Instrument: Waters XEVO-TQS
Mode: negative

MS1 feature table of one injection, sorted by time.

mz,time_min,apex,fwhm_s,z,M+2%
184.760,8.52,1.3e6,32,-,-
164.401,8.52,1.3e6,45,-,-
294.361,8.52,1.3e6,13,-,-
294.553,8.52,1.2e6,16,-,-
165.106,8.56,4.2e6,53,-,-
236.553,8.56,3.9e6,58,-,-
237.001,8.56,3.8e6,32,-,-
165.362,8.56,2.0e6,45,-,-
217.091,8.56,1.8e6,47,-,-
185.016,8.56,1.6e6,32,-,-
295.193,8.56,1.6e6,13,-,-
110.686,8.56,1.6e6,16,-,-
110.750,8.56,1.5e6,34,-,-
264.785,8.61,8.8e6,11,-,-
264.721,8.61,8.5e6,16,-,-
264.593,8.61,8.1e6,11,-,-
264.849,8.61,7.7e6,11,-,-
264.657,8.61,6.7e6,11,-,-
265.105,8.61,6.5e6,11,-,-
265.041,8.61,6.4e6,11,-,-
265.169,8.61,6.0e6,24,-,-
264.529,8.61,5.9e6,13,-,-
265.233,8.61,5.1e6,18,-,-
264.465,8.61,4.8e6,16,-,-
265.297,8.61,4.1e6,13,-,-
265.361,8.61,3.3e6,34,-,-
294.489,8.61,1.9e6,16,-,-
217.219,8.61,1.7e6,13,-,-
121.122,8.61,1.6e6,34,-,-
132.390,8.61,1.6e6,34,-,-
478.211,8.61,1.0e6,24,-,-
196.092,8.65,3.4e6,16,-,-
111.134,8.65,1.7e6,32,-,-
234.632,8.65,1.6e6,37,-,-
208.704,8.65,1.3e6,58,-,-
154.606,8.65,1.3e6,26,-,-
140.969,8.65,1.2e6,50,-,-
272.403,8.65,1.1e6,11,-,-
120.738,8.70,2.4e6,61,-,-
295.001,8.70,2.3e6,21,-,-
195.964,8.70,2.0e6,74,-,-
154.542,8.70,1.9e6,55,-,-
117.217,8.70,1.9e6,53,-,-
194.299,8.70,1.6e6,61,-,-
237.321,8.70,1.6e6,26,-,-
292.761,8.70,1.5e6,26,-,-
477.955,8.70,1.3e6,21,-,-
164.850,8.74,5.7e6,47,-,-
164.786,8.74,5.2e6,55,-,-
165.234,8.74,4.7e6,45,-,-
292.825,8.74,2.1e6,32,-,-
253.133,8.74,1.8e6,29,-,-
293.465,8.74,1.1e6,26,-,-
209.024,8.78,2.2e6,16,-,-
293.273,8.78,1.8e6,45,-,-
293.145,8.78,1.7e6,71,-,-
185.208,8.78,1.3e6,34,-,-
136.808,8.78,1.3e6,24,-,-
127.781,8.83,2.1e6,32,-,-
195.772,8.83,1.8e6,40,-,-
293.081,8.83,1.4e6,29,-,-
136.680,8.83,9.6e5,16,-,-
164.465,8.87,3.9e6,21,-,-
172.468,8.87,3.2e6,21,-,-
136.744,8.87,1.6e6,34,-,-
338.981,8.87,1.3e6,37,-,-
270.867,8.87,1.3e6,21,-,-
450.750,8.87,1.3e6,21,-,-
120.546,8.87,1.1e6,21,-,-
134.759,8.87,1.0e6,40,-,-
294.809,8.92,1.9e6,37,-,-
217.283,8.92,1.3e6,32,-,-
478.467,8.92,1.2e6,21,-,-
179.382,8.92,1.2e6,13,-,-
292.633,8.92,1.1e6,40,-,-
164.658,8.96,5.3e6,16,-,-
127.973,8.96,2.1e6,18,-,-
293.209,8.96,1.8e6,26,-,-
128.293,8.96,1.4e6,18,-,-
272.979,8.96,1.3e6,24,-,-
116.704,9.00,2.8e6,45,-,-
208.768,9.00,2.0e6,47,-,-
208.832,9.00,1.8e6,55,-,-
184.824,9.00,1.3e6,40,-,-
272.531,9.00,1.1e6,21,-,-
286.359,9.00,1.1e6,18,-,-
121.314,9.00,9.6e5,21,-,-
293.337,9.00,8.6e5,50,-,-
155.054,9.05,2.3e6,74,-,-
128.037,9.05,2.2e6,32,-,-
154.606,9.05,2.1e6,53,-,-
209.152,9.05,1.8e6,58,-,-
253.197,9.05,1.7e6,24,-,-
173.300,9.05,1.7e6,69,-,-
208.512,9.05,1.6e6,40,-,-
136.616,9.05,1.4e6,29,-,-
127.845,9.05,1.2e6,18,-,-
128.229,9.05,1.1e6,24,-,-
172.980,9.09,4.7e6,13,-,-
232.903,9.09,2.8e6,34,-,-
154.670,9.09,2.4e6,61,-,-
173.236,9.09,2.2e6,76,-,-
208.640,9.09,2.1e6,37,-,-
195.708,9.09,1.9e6,29,-,-
116.448,9.09,1.9e6,32,-,-
127.909,9.09,1.6e6,42,-,-
155.246,9.09,1.5e6,82,-,-
286.807,9.09,1.5e6,40,-,-
172.596,9.14,3.1e6,63,-,-
120.674,9.14,2.3e6,47,-,-
155.182,9.14,1.5e6,71,-,-
209.216,9.14,1.3e6,24,-,-
272.787,9.14,1.1e6,21,-,-
253.005,9.18,1.5e6,18,-,-
140.585,9.18,1.3e6,24,-,-
286.487,9.18,1.1e6,13,-,-
173.108,9.22,3.8e6,58,-,-
208.896,9.22,2.3e6,34,-,-
208.960,9.22,2.2e6,55,-,-
141.097,9.22,2.0e6,74,-,-
286.999,9.22,2.0e6,26,-,-
208.384,9.22,9.7e5,45,-,-
154.926,9.27,3.4e6,26,-,-
117.089,9.27,3.3e6,40,-,-
264.849,9.27,3.2e6,13,-,-
272.723,9.27,2.7e6,18,-,-
252.941,9.27,1.6e6,34,-,-
209.088,9.27,1.5e6,58,-,-
137.000,9.27,1.2e6,21,-,-
173.044,9.31,3.9e6,34,-,-
172.724,9.31,3.8e6,66,-,-
155.118,9.31,2.9e6,29,-,-
233.096,9.31,1.5e6,34,-,-
236.617,9.31,1.3e6,21,-,-
195.452,9.31,1.2e6,18,-,-
286.871,9.31,1.2e6,26,-,-
172.340,9.31,1.0e6,18,-,-
111.134,9.31,8.3e5,18,-,-
232.647,9.35,3.5e6,18,-,-
173.172,9.35,3.4e6,32,-,-
172.404,9.35,3.0e6,18,-,-
154.734,9.35,2.3e6,45,-,-
151.341,9.35,1.7e6,21,-,-
232.711,9.35,1.7e6,55,-,-
154.478,9.35,1.6e6,26,-,-
232.455,9.35,1.5e6,18,-,-
288.664,9.35,1.3e6,21,-,-
197.244,9.35,1.2e6,58,-,-
324.769,9.35,1.1e6,32,-,-
172.788,9.40,4.7e6,18,-,-
154.862,9.40,2.8e6,13,-,-
232.519,9.40,2.4e6,47,-,-
272.595,9.40,1.8e6,13,-,-
232.775,9.40,1.5e6,58,-,-
95.897,9.40,8.2e5,21,-,-
196.796,9.44,2.8e6,29,-,-
137.192,9.44,1.4e6,50,-,-
140.521,9.44,1.2e6,21,-,-
286.679,9.44,1.1e6,26,-,-
115.232,9.44,1.1e6,24,-,-
117.281,9.44,8.3e5,21,-,-
136.872,9.49,2.0e6,40,-,-
135.975,9.49,9.7e5,24,-,-
252.813,9.49,9.5e5,29,-,-
140.777,9.53,1.6e6,42,-,-
498.375,9.53,1.3e6,21,-,-
269.330,9.53,1.3e6,29,-,-
479.683,9.53,6.7e5,29,-,-
154.798,9.57,2.2e6,116,-,-
172.660,9.62,4.1e6,61,-,-
136.104,9.62,1.8e6,47,-,-
174.645,9.62,1.1e6,18,-,-
154.990,9.66,3.0e6,90,-,-
284.374,9.66,9.7e5,16,-,-
76.433,9.71,2.0e6,24,-,-
324.833,9.71,1.3e6,18,-,-
172.916,9.84,4.6e6,63,-,-
135.783,9.84,1.9e6,45,-,-
179.639,9.84,1.4e6,21,-,-
96.665,9.84,1.1e6,24,-,-
114.848,9.84,1.0e6,37,-,-
135.463,9.84,8.8e5,13,-,-
150.445,9.88,1.7e6,16,-,-
397.042,9.88,1.4e6,21,-,-
268.818,9.88,1.3e6,16,-,-
399.219,9.88,1.3e6,29,-,-
420.727,9.93,2.2e6,26,-,-
156.591,9.93,2.1e6,26,-,-
338.725,9.93,2.0e6,29,-,-
631.964,9.93,1.8e6,47,-,-
310.749,9.93,1.8e6,29,-,-
135.655,9.93,1.5e6,18,-,-
292.697,9.93,1.4e6,18,-,-
197.180,9.93,1.0e6,11,-,-
253.390,9.97,1.3e6,24,-,-
325.345,9.97,1.1e6,37,-,-
480.515,9.97,1.0e6,29,-,-
297.050,10.01,2.1e6,18,-,-
425.272,10.01,1.7e6,16,-,-
253.005,10.01,1.5e6,21,-,-
422.136,10.01,1.3e6,34,-,-
60.171,10.01,1.2e6,21,-,-
253.133,10.06,1.9e6,45,-,-
135.719,10.06,1.2e6,34,-,-
59.979,10.06,1.1e6,24,-,-
255.758,10.10,3.3e6,16,-,-
339.173,10.10,2.3e6,34,-,-
498.631,10.10,1.5e6,16,-,-
499.015,10.10,1.4e6,47,-,-
425.336,10.10,1.4e6,24,-,-
399.155,10.10,1.3e6,29,-,-
266.961,10.10,1.2e6,29,-,-
681.442,10.10,9.5e5,21,-,-
254.542,10.15,1.6e6,16,-,-
240.906,10.15,1.4e6,34,-,-
424.824,10.15,1.3e6,37,-,-
280.789,10.15,1.2e6,21,-,-
338.917,10.15,1.2e6,18,-,-
632.604,10.19,1.9e6,16,-,-
421.111,10.19,1.9e6,55,-,-
604.312,10.19,1.6e6,32,-,-
420.599,10.19,1.4e6,50,-,-
480.707,10.19,1.3e6,24,-,-
140.649,10.19,1.3e6,84,-,-
425.016,10.19,1.3e6,13,-,-
293.337,10.19,1.1e6,34,-,-
266.833,10.19,1.1e6,34,-,-
268.690,10.19,1.0e6,21,-,-
196.924,10.23,2.0e6,18,-,-
240.970,10.23,1.9e6,29,-,-
311.070,10.28,2.6e6,53,-,-
425.144,10.28,1.5e6,26,-,-
284.502,10.28,1.2e6,32,-,-
253.069,10.32,2.0e6,21,-,-
292.825,10.32,1.8e6,63,-,-
157.167,10.32,1.7e6,13,-,-
425.208,10.32,1.7e6,37,-,-
338.853,10.32,1.2e6,26,-,-
398.899,10.32,1.1e6,24,-,-
269.138,10.32,1.1e6,21,-,-
479.939,10.36,2.5e6,16,-,-
398.643,10.36,1.6e6,34,-,-
310.685,10.36,1.4e6,50,-,-
227.014,10.36,1.4e6,50,-,-
135.591,10.36,1.3e6,24,-,-
252.813,10.36,1.3e6,29,-,-
156.719,10.36,9.8e5,32,-,-
180.279,10.41,2.9e6,84,-,-
324.641,10.41,2.5e6,37,-,-
480.131,10.41,2.3e6,34,-,-
118.497,10.41,1.9e6,42,-,-
135.847,10.41,1.9e6,63,-,-
353.256,10.41,1.7e6,34,-,-
266.577,10.41,1.3e6,16,-,-
266.769,10.41,1.2e6,21,-,-
140.585,10.41,1.2e6,53,-,-
197.308,10.41,1.1e6,16,-,-
179.703,10.45,2.9e6,71,-,-
179.639,10.45,2.2e6,76,-,-
297.178,10.45,2.2e6,45,-,-
266.705,10.45,1.7e6,26,-,-
576.020,10.45,1.5e6,29,-,-
422.072,10.45,1.2e6,26,-,-
180.215,10.50,3.6e6,50,-,-
116.961,10.50,1.8e6,71,-,-
226.886,10.50,1.6e6,45,-,-
451.454,10.54,3.9e6,235,-,-
479.427,10.54,3.6e6,40,-,-
632.476,10.54,2.0e6,42,-,-
284.566,10.54,1.7e6,34,-,-
421.880,10.54,1.2e6,26,-,-
451.902,10.58,2.3e6,42,-,-
631.900,10.58,2.1e6,66,-,-
498.567,10.58,2.0e6,58,-,-
311.390,10.58,2.0e6,53,-,-
240.842,10.58,1.5e6,29,-,-
452.478,10.63,3.2e6,29,-,-
422.008,10.63,2.2e6,40,-,-
480.067,10.63,2.0e6,74,-,-
339.109,10.63,1.6e6,47,-,-
498.311,10.63,1.2e6,21,-,-
477.827,10.67,8.9e6,97,-,-
479.491,10.67,3.9e6,116,-,-
451.518,10.67,3.6e6,245,-,-
632.220,10.67,2.1e6,26,-,-
292.761,10.67,2.0e6,26,-,-
114.848,10.67,1.7e6,37,-,-
576.596,10.67,1.5e6,37,-,-
480.515,10.67,1.1e6,24,-,-
150.445,10.72,3.4e6,40,-,-
266.897,10.72,2.5e6,53,-,-
576.468,10.72,2.1e6,74,-,-
241.994,10.72,2.0e6,32,-,-
498.503,10.72,1.7e6,13,-,-
227.078,10.72,1.7e6,24,-,-
480.579,10.72,1.5e6,34,-,-
575.892,10.72,1.4e6,61,-,-
478.467,10.76,9.5e6,124,-,-
451.070,10.76,5.2e6,63,-,-
480.259,10.76,2.2e6,42,-,-
180.343,10.76,1.3e6,76,-,-
477.763,10.80,6.9e6,92,-,-
198.909,10.80,2.0e6,37,-,-
293.081,10.80,1.9e6,50,-,-
241.290,10.80,1.9e6,21,-,-
425.272,10.80,1.8e6,37,-,-
253.133,10.80,1.7e6,37,-,-
141.289,10.80,1.5e6,29,-,-
452.990,10.80,1.3e6,26,-,-
480.387,10.85,2.5e6,37,-,-
268.946,10.85,2.5e6,50,-,-
293.017,10.85,2.5e6,37,-,-
479.747,10.85,2.2e6,66,-,-
576.276,10.85,1.9e6,63,-,-
632.668,10.85,1.7e6,53,-,-
576.532,10.85,1.5e6,21,-,-
170.740,10.85,1.4e6,26,-,-
450.686,10.89,7.6e6,92,-,-
478.915,10.89,4.6e6,26,-,-
479.363,10.89,3.5e6,192,-,-
254.542,10.89,2.0e6,47,-,-
292.697,10.89,2.0e6,21,-,-
632.540,10.89,1.9e6,40,-,-
577.428,10.89,1.9e6,13,-,-
269.010,10.89,1.8e6,16,-,-
151.405,10.89,1.7e6,42,-,-
604.504,10.89,1.6e6,34,-,-
422.200,10.89,1.5e6,18,-,-
199.101,10.89,1.4e6,37,-,-
479.235,10.94,4.6e6,47,-,-
449.597,10.94,3.8e6,13,-,-
477.635,10.94,2.8e6,34,-,-
284.502,10.94,2.5e6,16,-,-
179.575,10.94,1.9e6,58,-,-
454.142,10.94,1.5e6,32,-,-
398.963,10.94,1.3e6,24,-,-
449.661,10.98,6.0e6,58,-,-
338.661,10.98,2.6e6,29,-,-
114.976,10.98,2.5e6,26,-,-
479.043,11.02,3.7e6,158,-,-
399.027,11.02,2.4e6,42,-,-
576.404,11.02,2.4e6,69,-,-
604.248,11.02,2.2e6,40,-,-
452.286,11.02,2.1e6,61,-,-
480.131,11.02,2.1e6,37,-,-
632.156,11.02,2.0e6,50,-,-
421.496,11.02,1.9e6,69,-,-
325.537,11.02,1.9e6,26,-,-
339.493,11.02,1.8e6,13,-,-
604.120,11.02,1.8e6,29,-,-
452.670,11.02,1.6e6,18,-,-
631.964,11.02,1.6e6,16,-,-
226.822,11.02,1.4e6,34,-,-
478.403,11.07,9.6e6,111,-,-
283.606,11.07,4.8e6,40,-,-
452.222,11.07,2.7e6,95,-,-
451.774,11.07,2.5e6,76,-,-
241.034,11.07,2.5e6,53,-,-
480.195,11.07,2.4e6,97,-,-
325.473,11.07,2.3e6,34,-,-
451.582,11.11,4.1e6,90,-,-
451.966,11.11,2.4e6,132,-,-
479.939,11.11,2.0e6,55,-,-
421.432,11.11,1.7e6,13,-,-
339.365,11.11,1.6e6,111,-,-
450.878,11.16,5.3e6,100,-,-
282.582,11.16,2.6e6,61,-,-
420.791,11.16,2.5e6,58,-,-
452.542,11.16,2.1e6,69,-,-
266.833,11.16,1.5e6,32,-,-
451.646,11.20,2.8e6,69,-,-
576.340,11.20,2.3e6,61,-,-
226.950,11.20,2.1e6,53,-,-
632.220,11.20,1.9e6,29,-,-
253.005,11.20,1.8e6,53,-,-
480.003,11.24,2.7e6,45,-,-
498.631,11.24,2.5e6,66,-,-
196.604,11.24,2.3e6,18,-,-
268.882,11.24,2.0e6,50,-,-
311.390,11.24,1.9e6,24,-,-
308.957,11.24,1.7e6,21,-,-
311.133,11.29,3.7e6,155,-,-
424.824,11.29,1.9e6,40,-,-
425.464,11.29,1.6e6,21,-,-
324.577,11.29,1.6e6,40,-,-
479.619,11.33,3.7e6,79,-,-
479.555,11.33,3.3e6,111,-,-
632.412,11.33,2.5e6,100,-,-
339.429,11.33,2.3e6,50,-,-
499.079,11.33,1.8e6,58,-,-
310.621,11.38,3.4e6,53,-,-
117.025,11.38,2.9e6,108,-,-
479.683,11.38,2.9e6,92,-,-
117.089,11.38,2.8e6,47,-,-
269.074,11.38,2.8e6,61,-,-
632.348,11.38,2.4e6,79,-,-
421.624,11.38,2.3e6,29,-,-
140.585,11.38,2.2e6,34,-,-
292.697,11.38,2.1e6,24,-,-
452.350,11.38,2.1e6,63,-,-
